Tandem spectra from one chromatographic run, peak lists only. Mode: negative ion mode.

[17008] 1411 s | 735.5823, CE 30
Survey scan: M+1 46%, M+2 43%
|Product m/z|Rel. Int.|
|:-:|:-:|
|95.8683|94|
|178.7952|100|
|186.8238|96|
|192.0922|85|
|203.7946|98|
|328.7968|100|

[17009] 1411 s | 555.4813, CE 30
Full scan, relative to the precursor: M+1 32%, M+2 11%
|Product m/z|Rel. Int.|
|:-:|:-:|
|53.0407|7|
|54.0187|7|
|63.9960|8|
|91.0210|100|
|93.0003|14|
|93.0166|89|
|133.0683|13|
|178.9679|7|
|201.1897|7|
|439.2991|8|
|445.4415|10|
|463.4520|65|
|516.5516|8|
|535.4932|24|
|539.4788|10|

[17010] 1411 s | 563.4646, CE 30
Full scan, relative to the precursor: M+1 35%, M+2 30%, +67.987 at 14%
|Product m/z|Rel. Int.|
|:-:|:-:|
|51.0733|48|
|68.9939|46|
|169.1024|59|
|193.2117|49|
|309.7386|49|
|495.4783|100|

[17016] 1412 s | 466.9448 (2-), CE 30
|Product m/z|Rel. Int.|
|:-:|:-:|
|65.4591|10|
|75.2288|10|
|83.9734|10|
|85.0229|11|
|87.0439|22|
|88.2459|10|
|93.1948|10|
|93.9606|11|
|158.3001|11|
|204.4994|10|
|204.7899|10|
|210.9606|49|
|210.9737|73|
|302.6021|38|
|395.3918|11|
|423.4209|100|
|437.4363|72|
|500.3381|11|
|548.6906|11|

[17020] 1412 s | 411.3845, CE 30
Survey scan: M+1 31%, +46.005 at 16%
|Product m/z|Rel. Int.|
|:-:|:-:|
|53.0391|4|
|56.9383|4|
|59.0127|35|
|101.9238|4|
|124.0901|5|
|264.0709|4|
|288.8384|5|
|362.2731|4|
|365.3796|12|
|381.3739|34|
|381.3998|6|
|411.3844|100|

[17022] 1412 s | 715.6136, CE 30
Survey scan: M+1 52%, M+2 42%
|Product m/z|Rel. Int.|
|:-:|:-:|
|115.9196|9|
|199.1582|8|
|210.8020|100|
|251.7922|9|
|272.2399|10|
|403.0523|10|
|458.1818|10|
|475.6868|9|
|499.3429|10|

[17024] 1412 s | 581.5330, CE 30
|Product m/z|Rel. Int.|
|:-:|:-:|
|91.0210|100|
|109.0885|11|
|123.1004|14|
|139.1575|12|
|210.2532|12|
|221.0730|12|
|381.3888|15|
|451.8548|13|
|565.5012|48|

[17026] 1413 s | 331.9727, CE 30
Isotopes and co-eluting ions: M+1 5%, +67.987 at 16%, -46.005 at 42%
|Product m/z|Rel. Int.|
|:-:|:-:|
|65.0480|6|
|72.8952|6|
|87.0564|5|
|100.8753|6|
|128.0092|100|
|195.9976|11|
|213.9668|29|
|217.9795|39|
|273.8253|8|

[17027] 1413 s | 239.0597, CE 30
|Product m/z|Rel. Int.|
|:-:|:-:|
|91.0209|4|
|102.9558|43|
|112.9843|4|
|195.1384|16|
|223.0280|100|

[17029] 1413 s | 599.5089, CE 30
|Product m/z|Rel. Int.|
|:-:|:-:|
|75.8742|44|
|91.0211|100|
|314.1399|41|
|443.8574|39|
|462.4642|39|
|472.2709|44|
|515.9421|43|

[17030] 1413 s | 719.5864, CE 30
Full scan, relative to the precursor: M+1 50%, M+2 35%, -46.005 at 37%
|Product m/z|Rel. Int.|
|:-:|:-:|
|52.0691|31|
|59.0128|50|
|61.9873|100|
|112.9847|66|
|129.0215|36|
|135.9908|32|
|164.8875|35|
|223.7853|33|
|225.1955|33|
|298.9825|39|
|311.1708|48|
|382.2838|35|
|499.7649|42|

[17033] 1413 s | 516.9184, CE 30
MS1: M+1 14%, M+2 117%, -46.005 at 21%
|Product m/z|Rel. Int.|
|:-:|:-:|
|76.9306|99|
|82.0814|100|
|125.8427|85|
|394.2297|89|
|425.7882|94|

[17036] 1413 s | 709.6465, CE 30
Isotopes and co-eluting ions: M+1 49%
|Product m/z|Rel. Int.|
|:-:|:-:|
|91.0209|100|
|93.0170|63|
|109.1471|52|
|133.0680|70|
|240.1272|55|
|281.2089|62|
|339.9683|60|
|377.1171|60|
|579.4388|61|
|610.1145|59|

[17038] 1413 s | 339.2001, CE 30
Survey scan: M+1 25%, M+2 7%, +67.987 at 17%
|Product m/z|Rel. Int.|
|:-:|:-:|
|54.0215|2|
|63.0745|2|
|128.0090|2|
|143.8946|2|
|153.9498|2|
|176.0743|2|
|190.2305|2|
|235.1420|2|
|336.1232|2|
|339.1999|100|

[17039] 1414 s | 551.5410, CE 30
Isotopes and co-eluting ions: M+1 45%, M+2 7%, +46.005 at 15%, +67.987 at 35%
|Product m/z|Rel. Int.|
|:-:|:-:|
|52.9905|7|
|59.0128|73|
|82.8789|9|
|87.0441|8|
|91.0209|16|
|132.9386|8|
|159.7983|8|
|159.9577|8|
|169.2090|8|
|195.9893|8|
|468.1810|9|
|474.0329|9|
|483.4426|12|
|507.5135|12|
|521.5301|26|
|551.5418|100|

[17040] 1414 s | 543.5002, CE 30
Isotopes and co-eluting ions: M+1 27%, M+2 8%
|Product m/z|Rel. Int.|
|:-:|:-:|
|73.8811|92|
|89.8705|76|
|91.0831|76|
|143.9111|83|
|178.9833|82|
|216.1147|83|
|395.6757|100|
|449.4340|98|

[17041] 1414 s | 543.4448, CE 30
|Product m/z|Rel. Int.|
|:-:|:-:|
|55.0258|89|
|55.0700|78|
|68.0081|72|
|86.0552|83|
|99.8563|86|
|146.8568|82|
|148.1190|84|
|197.8795|87|
|217.0506|82|
|221.0845|90|
|255.7506|100|
|271.2283|83|
|309.7853|91|
|339.1989|86|
|400.0439|97|

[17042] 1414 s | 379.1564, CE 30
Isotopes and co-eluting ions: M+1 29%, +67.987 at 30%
|Product m/z|Rel. Int.|
|:-:|:-:|
|174.9555|23|
|311.1689|100|

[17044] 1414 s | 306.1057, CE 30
|Product m/z|Rel. Int.|
|:-:|:-:|
|56.0239|5|
|60.0626|5|
|61.9872|100|
|102.9558|15|
|128.0090|5|
|187.1018|6|
|208.1562|6|
|211.9471|33|
|211.9593|14|
|223.0599|7|

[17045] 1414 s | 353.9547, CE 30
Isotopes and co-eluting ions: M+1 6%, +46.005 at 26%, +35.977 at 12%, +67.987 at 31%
|Product m/z|Rel. Int.|
|:-:|:-:|
|106.9853|13|
|217.9792|100|
|285.9667|6|

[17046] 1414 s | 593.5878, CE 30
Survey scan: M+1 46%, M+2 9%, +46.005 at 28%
|Product m/z|Rel. Int.|
|:-:|:-:|
|55.9838|12|
|59.0128|92|
|91.0211|30|
|179.8928|12|
|210.9862|50|
|210.9989|100|
|375.8151|13|
|381.4463|15|
|425.9933|13|
|502.5384|15|
|509.4381|16|
|543.9384|12|
|563.5786|29|
|593.5862|56|

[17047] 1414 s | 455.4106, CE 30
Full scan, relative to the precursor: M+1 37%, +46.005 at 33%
|Product m/z|Rel. Int.|
|:-:|:-:|
|59.0127|18|
|75.0077|7|
|91.0211|12|
|107.9789|7|
|113.0348|6|
|120.0549|7|
|250.0849|7|
|253.0644|6|
|450.4460|7|
|455.4100|100|

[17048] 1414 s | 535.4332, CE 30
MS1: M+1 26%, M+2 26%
|Product m/z|Rel. Int.|
|:-:|:-:|
|59.0129|67|
|96.8876|33|
|117.9803|34|
|186.0738|37|
|290.8611|36|
|467.4479|100|

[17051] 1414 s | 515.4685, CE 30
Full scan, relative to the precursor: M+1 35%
|Product m/z|Rel. Int.|
|:-:|:-:|
|107.0982|44|
|266.7568|50|
|311.1686|100|
|345.4039|47|
|348.1833|52|

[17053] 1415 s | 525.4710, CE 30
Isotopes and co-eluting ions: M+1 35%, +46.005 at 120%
|Product m/z|Rel. Int.|
|:-:|:-:|
|59.0128|10|
|63.0357|7|
|74.9897|7|
|91.0210|97|
|93.0002|15|
|127.9841|8|
|433.4075|12|
|433.4394|10|
|509.4396|100|
|525.4787|18|

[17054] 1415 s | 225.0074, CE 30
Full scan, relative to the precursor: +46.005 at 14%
|Product m/z|Rel. Int.|
|:-:|:-:|
|71.9268|3|
|97.9296|3|
|171.9753|3|
|208.9757|19|
|225.0074|100|

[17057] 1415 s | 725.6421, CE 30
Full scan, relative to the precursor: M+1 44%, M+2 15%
|Product m/z|Rel. Int.|
|:-:|:-:|
|54.9359|85|
|112.9842|91|
|144.1666|84|
|155.9298|89|
|213.1083|83|
|240.7477|73|
|592.5151|85|
|679.6401|100|
|712.3162|89|

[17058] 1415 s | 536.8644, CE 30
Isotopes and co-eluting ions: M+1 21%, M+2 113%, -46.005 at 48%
|Product m/z|Rel. Int.|
|:-:|:-:|
|59.0128|100|
|91.0212|25|
|112.9848|33|
|113.8972|23|
|469.4402|24|
|507.5129|40|
|514.1859|26|

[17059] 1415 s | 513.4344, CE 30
|Product m/z|Rel. Int.|
|:-:|:-:|
|74.9894|9|
|91.0210|100|
|92.9999|10|
|93.0166|29|
|105.8539|9|
|155.8915|8|
|273.9550|8|
|293.1052|10|
|399.2068|10|
|421.4050|69|
|444.4553|9|
|482.0435|8|

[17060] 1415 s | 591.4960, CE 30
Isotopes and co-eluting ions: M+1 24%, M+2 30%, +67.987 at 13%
|Product m/z|Rel. Int.|
|:-:|:-:|
|58.9226|40|
|64.0368|47|
|69.9237|39|
|282.7899|49|
|301.1129|48|
|403.2147|50|
|520.4735|56|
|523.5084|100|

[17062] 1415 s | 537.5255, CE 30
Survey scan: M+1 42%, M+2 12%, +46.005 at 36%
|Product m/z|Rel. Int.|
|:-:|:-:|
|59.0127|100|
|59.0709|7|
|91.0211|17|
|193.0116|8|
|198.0536|8|
|248.0332|8|
|369.9770|8|
|507.5155|30|
|537.5258|87|

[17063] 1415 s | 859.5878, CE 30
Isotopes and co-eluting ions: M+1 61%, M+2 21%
|Product m/z|Rel. Int.|
|:-:|:-:|
|100.9325|69|
|115.9197|100|
|158.9747|70|
|210.2642|8|
|219.1223|4|
|228.0408|4|
|468.7718|5|

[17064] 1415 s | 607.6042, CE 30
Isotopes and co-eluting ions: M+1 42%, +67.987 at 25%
|Product m/z|Rel. Int.|
|:-:|:-:|
|58.0594|19|
|59.0128|100|
|64.9459|19|
|68.9342|17|
|73.1076|16|
|91.0209|33|
|123.8900|17|
|222.9573|18|
|435.4141|21|
|453.3134|21|
|455.5252|26|
|577.5905|33|
|607.6052|91|

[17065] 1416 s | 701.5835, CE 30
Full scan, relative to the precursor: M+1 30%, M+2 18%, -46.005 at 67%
|Product m/z|Rel. Int.|
|:-:|:-:|
|53.9338|15|
|58.9589|17|
|158.9750|16|
|191.9370|19|
|204.0949|15|
|213.0937|100|
|432.4806|17|
|493.2923|16|
|560.8887|19|

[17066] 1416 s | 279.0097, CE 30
|Product m/z|Rel. Int.|
|:-:|:-:|
|115.0501|4|
|128.0092|100|
|213.0884|7|
|215.1149|11|
|243.1100|10|

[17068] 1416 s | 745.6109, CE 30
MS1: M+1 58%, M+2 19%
|Product m/z|Rel. Int.|
|:-:|:-:|
|61.9873|38|
|195.2463|16|
|210.8902|83|
|210.9034|100|
|210.9112|20|
|260.8929|16|
|351.4294|15|
|527.4795|17|
|576.5312|16|
|615.2770|18|
|699.6061|45|

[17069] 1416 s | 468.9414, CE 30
|Product m/z|Rel. Int.|
|:-:|:-:|
|59.0127|100|
|75.0076|31|
|91.0208|36|
|112.9844|37|
|317.6741|25|
|424.4230|43|
|453.3758|49|

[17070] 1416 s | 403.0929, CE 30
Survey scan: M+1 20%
|Product m/z|Rel. Int.|
|:-:|:-:|
|84.9643|9|
|100.9326|41|
|115.9196|53|
|144.1257|8|
|146.1351|10|
|158.9746|38|
|210.7750|21|
|210.7870|100|
|378.4061|12|
|394.2668|10|

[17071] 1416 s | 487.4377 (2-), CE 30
|Product m/z|Rel. Int.|
|:-:|:-:|
|76.8612|11|
|85.7900|12|
|89.5858|11|
|93.3547|12|
|95.5947|10|
|96.5832|12|
|119.5329|10|
|139.9814|11|
|211.7728|100|
|211.7851|24|
|280.1425|13|
|280.7191|11|
|302.5880|13|
|302.6044|25|
|362.3207|11|
|379.9002|11|
|540.7103|11|
|726.5867|14|

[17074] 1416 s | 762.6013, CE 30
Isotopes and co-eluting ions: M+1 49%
|Product m/z|Rel. Int.|
|:-:|:-:|
|61.9873|100|

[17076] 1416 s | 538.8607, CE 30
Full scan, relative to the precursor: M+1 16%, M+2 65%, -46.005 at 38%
|Product m/z|Rel. Int.|
|:-:|:-:|
|59.0127|100|
|60.9690|18|
|61.9873|26|
|62.9861|17|
|71.0765|18|
|91.0211|71|
|212.8518|19|
|267.7598|22|
|274.3358|26|
|296.8966|20|
|357.9259|20|
|385.0106|19|
|447.2589|20|
|508.5178|30|
|523.4512|22|

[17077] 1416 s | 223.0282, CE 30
|Product m/z|Rel. Int.|
|:-:|:-:|
|65.0359|2|
|79.9163|2|
|82.0681|2|
|123.9909|2|
|139.0060|2|
|155.0010|6|
|223.0281|100|

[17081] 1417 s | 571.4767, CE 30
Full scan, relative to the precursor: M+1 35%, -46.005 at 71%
|Product m/z|Rel. Int.|
|:-:|:-:|
|53.0668|33|
|91.0210|51|
|112.0318|23|
|184.8286|31|
|213.8626|45|
|213.8750|100|
|232.8927|35|

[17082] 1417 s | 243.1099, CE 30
|Product m/z|Rel. Int.|
|:-:|:-:|
|59.0127|6|
|87.0553|4|
|100.9325|5|
|113.0343|6|
|115.9194|5|
|146.9603|38|
|158.9746|5|
|159.1241|4|
|174.9554|100|
|175.0969|6|
|181.1585|5|
|187.1194|36|
|189.0070|7|
|215.1146|40|
|225.0067|5|

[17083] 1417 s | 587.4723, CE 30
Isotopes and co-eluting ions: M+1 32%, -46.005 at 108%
|Product m/z|Rel. Int.|
|:-:|:-:|
|52.9242|82|
|57.0122|87|
|102.8907|91|
|116.0539|92|
|120.0457|96|
|121.8726|86|
|149.0180|91|
|302.2659|93|
|502.2344|100|

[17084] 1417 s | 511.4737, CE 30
|Product m/z|Rel. Int.|
|:-:|:-:|
|58.0273|11|
|59.0127|22|
|77.0560|12|
|91.0209|36|
|119.1521|10|
|149.0138|13|
|158.9547|10|
|186.7916|11|
|192.9176|12|
|196.9982|12|
|199.8154|13|
|208.2314|13|
|287.9475|12|
|493.8951|11|
|495.3857|13|
|495.4255|40|
|511.4718|100|

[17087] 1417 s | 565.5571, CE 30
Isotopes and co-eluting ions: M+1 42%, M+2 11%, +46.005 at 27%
|Product m/z|Rel. Int.|
|:-:|:-:|
|59.0127|100|
|61.9873|9|
|83.9342|6|
|91.0209|28|
|204.1668|6|
|380.8558|7|
|535.5436|21|
|565.5563|59|

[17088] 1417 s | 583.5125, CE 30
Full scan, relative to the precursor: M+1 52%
|Product m/z|Rel. Int.|
|:-:|:-:|
|91.0210|90|
|93.0002|15|
|93.0166|100|
|133.0681|16|
|311.1682|20|
|448.3872|14|
|491.4842|77|
|510.9951|15|
|562.7354|14|
|563.5222|19|

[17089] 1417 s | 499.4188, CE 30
|Product m/z|Rel. Int.|
|:-:|:-:|
|70.0883|6|
|87.0076|6|
|91.0210|56|
|93.0167|100|
|169.8207|7|
|184.1423|7|
|195.1978|7|
|210.7886|17|
|210.8006|67|
|248.0607|6|
|271.8096|6|
|331.3566|7|
|389.3783|9|
|407.3896|62|
|479.4285|28|
|481.3720|8|

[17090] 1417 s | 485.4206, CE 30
|Product m/z|Rel. Int.|
|:-:|:-:|
|89.1143|10|
|91.0210|33|
|93.0167|35|
|123.9188|11|
|210.7542|15|
|210.7728|17|
|210.7914|49|
|245.8979|11|
|269.8589|11|
|339.9694|11|
|393.3746|41|
|397.9301|12|
|465.4126|15|
|485.4205|100|

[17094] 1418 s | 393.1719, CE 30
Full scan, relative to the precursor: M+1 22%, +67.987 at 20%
|Product m/z|Rel. Int.|
|:-:|:-:|
|125.0554|5|
|194.9741|5|
|210.2679|72|
|299.7587|4|
|325.1844|100|
|325.3022|4|

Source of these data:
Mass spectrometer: Thermo Q Exactive HF-X Orbitrap
Method: reversed phase C30, polarity switching
Run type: pooled QC
Sample: chromatography: Reversed phase; Thermo Accucore C30 (150 x 2.1 mm, 2.6 µm); material: Blood (plasma); sec fraction: QC Pool; sample source: Plasma VLDL Fraction
Study: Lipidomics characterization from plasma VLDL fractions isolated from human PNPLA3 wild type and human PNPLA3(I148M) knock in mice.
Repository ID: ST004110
